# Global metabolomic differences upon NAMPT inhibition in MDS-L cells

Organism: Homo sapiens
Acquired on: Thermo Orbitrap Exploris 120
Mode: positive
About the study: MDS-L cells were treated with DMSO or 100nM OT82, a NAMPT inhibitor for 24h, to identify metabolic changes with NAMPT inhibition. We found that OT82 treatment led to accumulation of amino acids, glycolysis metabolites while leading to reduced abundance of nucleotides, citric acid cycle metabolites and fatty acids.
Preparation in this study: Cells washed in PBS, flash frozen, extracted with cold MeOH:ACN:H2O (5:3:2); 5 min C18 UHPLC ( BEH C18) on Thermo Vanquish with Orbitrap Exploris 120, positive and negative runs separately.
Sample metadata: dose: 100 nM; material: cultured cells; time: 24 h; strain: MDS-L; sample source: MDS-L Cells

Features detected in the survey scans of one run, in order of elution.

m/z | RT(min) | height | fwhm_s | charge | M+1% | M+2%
528.656 | 0.67 | 3.1e5 | 2 | - | - | -
786.437 | 0.67 | 3.1e5 | 1 | - | - | -
612.561 | 0.67 | 3.0e5 | 1 | - | - | -
704.529 | 0.67 | 3.0e5 | 1 | - | - | -
502.633 | 0.67 | 3.0e5 | 1 | - | - | -
686.558 | 0.67 | 3.0e5 | 1 | - | - | -
620.547 | 0.67 | 2.9e5 | 1 | - | - | -
796.420 | 0.67 | 2.9e5 | 1 | - | - | -
746.514 | 0.67 | 2.8e5 | 1 | - | - | -
680.502 | 0.67 | 2.8e5 | 1 | - | - | -
650.565 | 0.67 | 2.8e5 | 2 | - | - | -
534.647 | 0.67 | 2.7e5 | 2 | - | - | -
708.523 | 0.67 | 2.7e5 | 1 | - | - | -
636.588 | 0.67 | 2.6e5 | 2 | - | - | -
592.606 | 0.67 | 2.6e5 | 1 | - | - | -
568.579 | 0.67 | 2.6e5 | 1 | - | - | -
510.621 | 0.67 | 2.6e5 | 1 | - | - | -
694.546 | 0.67 | 2.5e5 | 2 | - | - | -
800.414 | 0.67 | 2.3e5 | 1 | - | - | -
496.644 | 0.67 | 2.3e5 | 1 | - | - | -
654.624 | 0.67 | 2.3e5 | 3 | - | - | -
320.771 | 0.67 | 2.3e5 | 1 | - | - | -
520.670 | 0.67 | 2.3e5 | 1 | - | - | -
764.485 | 0.67 | 2.2e5 | 1 | - | - | -
578.629 | 0.67 | 2.2e5 | 2 | - | - | -
678.505 | 0.67 | 2.2e5 | 1 | - | - | -
626.538 | 0.67 | 2.2e5 | 1 | - | - | -
636.635 | 0.67 | 2.0e5 | 2 | - | - | -
670.520 | 0.67 | 2.0e5 | 1 | - | - | -
169.058 | 0.67 | 1.9e5 | 2 | - | - | -
452.709 | 0.67 | 1.9e5 | 1 | - | - | -
868.423 | 0.67 | 1.8e5 | 1 | - | - | -
202.856 | 0.67 | 1.8e5 | 3 | - | - | -
476.689 | 0.67 | 1.8e5 | 2 | - | - | -
300.816 | 0.67 | 1.7e5 | 3 | - | - | -
840.449 | 0.67 | 1.7e5 | 1 | - | - | -
614.635 | 0.67 | 1.7e5 | 3 | - | - | -
784.488 | 0.67 | 1.7e5 | 1 | - | - | -
788.434 | 0.67 | 1.6e5 | 1 | - | - | -
660.614 | 0.67 | 1.6e5 | 2 | - | - | -
586.615 | 0.67 | 1.6e5 | 2 | - | - | -
694.594 | 0.67 | 1.5e5 | 2 | - | - | -
906.444 | 0.67 | 1.4e5 | 2 | - | - | -
532.698 | 0.67 | 1.4e5 | 4 | - | - | -
860.416 | 0.67 | 1.4e5 | 1 | - | - | -
404.686 | 0.67 | 1.3e5 | 1 | - | - | -
594.651 | 0.67 | 1.3e5 | 4 | - | - | -
810.511 | 0.67 | 1.3e5 | 2 | - | - | -
418.730 | 0.67 | 1.2e5 | 2 | - | - | -
762.488 | 0.67 | 1.0e5 | 1 | - | - | -
696.589 | 0.67 | 9.8e4 | 1 | - | - | -
908.440 | 0.67 | 8.4e4 | 1 | - | - | -
588.612 | 0.67 | 4.8e5 | 2 | - | - | -
658.617 | 0.67 | 4.1e5 | 2 | - | - | -
578.676 | 0.67 | 3.6e5 | 6 | - | - | -
265.112 | 0.67 | 3.3e5 | 1 | - | - | -
200.907 | 0.67 | 3.2e5 | 8 | - | - | -
714.579 | 0.67 | 3.1e5 | 2 | - | - | -
271.965 | 0.67 | 3.0e5 | 1 | - | - | -
716.576 | 0.67 | 2.9e5 | 2 | - | - | -
542.700 | 0.67 | 2.3e5 | 5 | - | - | -
592.654 | 0.67 | 1.7e5 | 3 | - | - | -
718.573 | 0.67 | 1.6e5 | 1 | - | - | -
766.482 | 0.67 | 1.5e5 | 1 | - | - | -
692.596 | 0.67 | 1.3e5 | 4 | - | - | -
616.632 | 0.67 | 1.3e5 | 3 | - | - | -
554.679 | 0.67 | 9.8e4 | 1 | - | - | -
574.682 | 0.68 | 3.4e5 | 6 | - | - | -
634.638 | 0.68 | 2.7e5 | 3 | - | - | -
323.012 | 0.68 | 2.3e5 | 2 | - | - | -
720.617 | 0.68 | 1.2e5 | 7 | - | - | -
536.692 | 0.68 | 9.6e4 | 4 | - | - | -
496.739 | 0.68 | 3.5e5 | 6 | - | - | -
540.703 | 0.69 | 4.3e5 | 4 | - | - | -
247.167 | 0.69 | 3.9e5 | 1 | - | - | -
348.070 | 0.69 | 3.4e5 | 1 | - | - | -
462.759 | 0.69 | 2.9e5 | 4 | - | - | -
828.089 | 0.69 | 2.8e5 | 1 | - | - | -
489.954 | 0.69 | 2.6e5 | 1 | - | - | -
384.772 | 0.69 | 2.4e5 | 1 | - | - | -
494.742 | 0.69 | 2.3e5 | 7 | - | - | -
484.741 | 0.69 | 2.3e5 | 5 | - | - | -
534.695 | 0.69 | 1.6e5 | 5 | - | - | -
169.986 | 0.69 | 1.4e5 | 2 | - | - | -
740.602 | 0.69 | 1.3e5 | 2 | - | - | -
582.718 | 0.69 | 8.9e4 | 4 | - | - | -
268.894 | 0.69 | 3.6e5 | 5 | - | - | -
424.785 | 0.69 | 3.4e5 | 5 | - | - | -
167.079 | 0.69 | 3.3e5 | 1 | - | - | -
538.706 | 0.69 | 3.2e5 | 5 | - | - | -
600.658 | 0.69 | 3.0e5 | 6 | - | - | -
306.871 | 0.69 | 2.9e5 | 4 | - | - | -
220.019 | 0.69 | 2.7e5 | 1 | - | - | -
578.724 | 0.69 | 2.6e5 | 4 | - | - | -
600.706 | 0.69 | 2.4e5 | 3 | - | - | -
660.662 | 0.69 | 2.4e5 | 5 | - | - | -
418.777 | 0.69 | 2.4e5 | 4 | - | - | -
544.744 | 0.69 | 2.3e5 | 3 | - | - | -
166.934 | 0.69 | 2.2e5 | 4 | - | - | -
158.154 | 0.69 | 2.2e5 | 2 | - | - | -
182.902 | 0.69 | 2.0e5 | 4 | - | - | -
426.830 | 0.69 | 1.8e5 | 2 | - | - | -
242.100 | 0.69 | 1.5e5 | 1 | - | - | -
141.049 | 0.69 | 1.3e5 | 1 | - | - | -
662.658 | 0.69 | 1.3e5 | 3 | - | - | -
602.655 | 0.69 | 1.2e5 | 3 | - | - | -
640.677 | 0.69 | 1.1e5 | 3 | - | - | -
196.878 | 0.69 | 1.1e5 | 4 | - | - | -
716.623 | 0.69 | 9.8e4 | 8 | - | - | -
364.829 | 0.70 | 4.7e5 | 4 | - | - | -
300.863 | 0.70 | 4.7e5 | 4 | - | - | -
244.896 | 0.70 | 4.4e5 | 3 | - | - | -
398.840 | 0.70 | 4.3e5 | 2 | - | - | -
336.840 | 0.70 | 4.0e5 | 3 | - | - | -
498.783 | 0.70 | 3.6e5 | 3 | - | - | -
542.747 | 0.70 | 3.6e5 | 3 | - | - | -
582.766 | 0.70 | 3.4e5 | 2 | - | - | -
416.780 | 0.70 | 3.3e5 | 4 | - | - | -
440.825 | 0.70 | 3.0e5 | 2 | - | - | -
484.788 | 0.70 | 2.9e5 | 2 | - | - | -
580.721 | 0.70 | 2.9e5 | 4 | - | - | -
560.784 | 0.70 | 2.8e5 | 2 | - | - | -
520.718 | 0.70 | 2.8e5 | 7 | - | - | -
658.665 | 0.70 | 2.6e5 | 3 | - | - | -
420.822 | 0.70 | 2.6e5 | 3 | - | - | -
349.183 | 0.70 | 2.6e5 | 1 | - | - | -
380.821 | 0.70 | 2.4e5 | 4 | - | - | -
360.819 | 0.70 | 2.4e5 | 3 | - | - | -
718.620 | 0.70 | 2.2e5 | 4 | - | - | -
500.780 | 0.70 | 2.2e5 | 4 | - | - | -
498.736 | 0.70 | 1.9e5 | 5 | - | - | -
558.739 | 0.70 | 1.9e5 | 3 | - | - | -
474.739 | 0.70 | 1.8e5 | 4 | - | - | -
440.777 | 0.70 | 1.8e5 | 4 | - | - | -
366.827 | 0.70 | 1.7e5 | 4 | - | - | -
195.003 | 0.70 | 1.7e5 | 2 | - | - | -
636.683 | 0.70 | 1.7e5 | 5 | - | - | -
264.911 | 0.70 | 1.6e5 | 3 | - | - | -
496.721 | 0.70 | 1.6e5 | 4 | - | - | -
338.837 | 0.70 | 1.6e5 | 4 | - | - | -
144.952 | 0.70 | 1.3e5 | 4 | - | - | -
270.891 | 0.70 | 1.2e5 | 4 | - | - | -
594.698 | 0.70 | 1.1e5 | 2 | - | - | -
538.737 | 0.70 | 1.1e5 | 2 | - | - | -
275.110 | 0.70 | 1.0e5 | 2 | - | - | -
722.662 | 0.70 | 9.3e4 | 2 | - | - | -
380.804 | 0.70 | 8.7e4 | 4 | - | - | -
778.576 | 0.70 | 8.5e4 | 3 | - | - | -
624.685 | 0.70 | 8.1e4 | 3 | - | - | -
124.938 | 0.70 | 3.7e5 | 4 | - | - | -
524.807 | 0.70 | 3.7e5 | 3 | - | - | -
522.762 | 0.70 | 3.5e5 | 3 | - | - | -
378.824 | 0.70 | 3.2e5 | 4 | - | - | -
360.884 | 0.70 | 3.1e5 | 2 | - | - | -
480.843 | 0.70 | 2.9e5 | 2 | - | - | -
622.784 | 0.70 | 2.9e5 | 2 | - | - | -
464.803 | 0.70 | 2.9e5 | 2 | - | - | -
140.011 | 0.70 | 2.8e5 | 3 | - | - | -
220.118 | 0.70 | 2.6e5 | 2 | - | - | -
724.707 | 0.70 | 2.0e5 | 2 | - | - | -
638.679 | 0.70 | 1.9e5 | 3 | - | - | -
600.802 | 0.70 | 1.8e5 | 2 | - | - | -
642.721 | 0.70 | 1.6e5 | 2 | - | - | -
116.995 | 0.70 | 1.5e5 | 4 | - | - | -
556.742 | 0.70 | 1.4e5 | 4 | - | - | -
720.665 | 0.70 | 1.3e5 | 2 | - | - | -
702.725 | 0.70 | 1.3e5 | 2 | - | - | -
546.789 | 0.70 | 1.3e5 | 1 | - | - | -
584.762 | 0.70 | 1.3e5 | 1 | - | - | -
518.799 | 0.70 | 1.2e5 | 2 | - | - | -
604.747 | 0.70 | 1.2e5 | 3 | - | - | -
114.092 | 0.70 | 1.0e5 | 3 | - | - | -
440.759 | 0.70 | 9.4e4 | 3 | - | - | -
199.180 | 0.70 | 8.8e4 | 31 | - | - | -
384.870 | 0.70 | 8.1e4 | 2 | - | - | -
802.603 | 0.70 | 7.8e4 | 2 | - | - | -
442.821 | 0.70 | 7.7e4 | 2 | - | - | -
662.706 | 0.71 | 2.3e5 | 3 | - | - | -
478.780 | 0.71 | 1.9e5 | 2 | - | - | -
644.766 | 0.71 | 1.8e5 | 2 | - | - | -
664.703 | 0.71 | 1.7e5 | 3 | - | - | -
612.638 | 0.71 | 1.0e5 | 2 | - | - | -
782.664 | 0.71 | 1.0e5 | 1 | - | - | -
394.798 | 0.71 | 9.3e4 | 3 | - | - | -
562.781 | 0.71 | 8.5e4 | 1 | - | - | -
158.165 | 0.71 | 8.1e4 | 2 | - | - | -
454.754 | 0.71 | 7.9e4 | 3 | - | - | -
618.677 | 0.71 | 7.4e4 | 2 | - | - | -
640.724 | 0.71 | 2.3e5 | 3 | - | - | -
476.736 | 0.71 | 1.8e5 | 5 | - | - | -
344.215 | 0.71 | 8.9e4 | 65 | - | - | -
696.638 | 0.72 | 4.8e4 | 4 | - | - | -
84.045 | 0.72 | 1.9e5 | 67 | - | - | -
654.654 | 0.72 | 6.5e4 | 4 | - | - | -
418.730 | 0.72 | 5.7e4 | 3 | - | - | -
554.679 | 0.73 | 6.4e4 | 3 | - | - | -
866.425 | 0.73 | 6.3e4 | 3 | - | - | -
674.591 | 0.73 | 5.6e4 | 5 | - | - | -
808.514 | 0.73 | 5.3e4 | 4 | - | - | -
902.449 | 0.73 | 5.1e4 | 4 | - | - | -
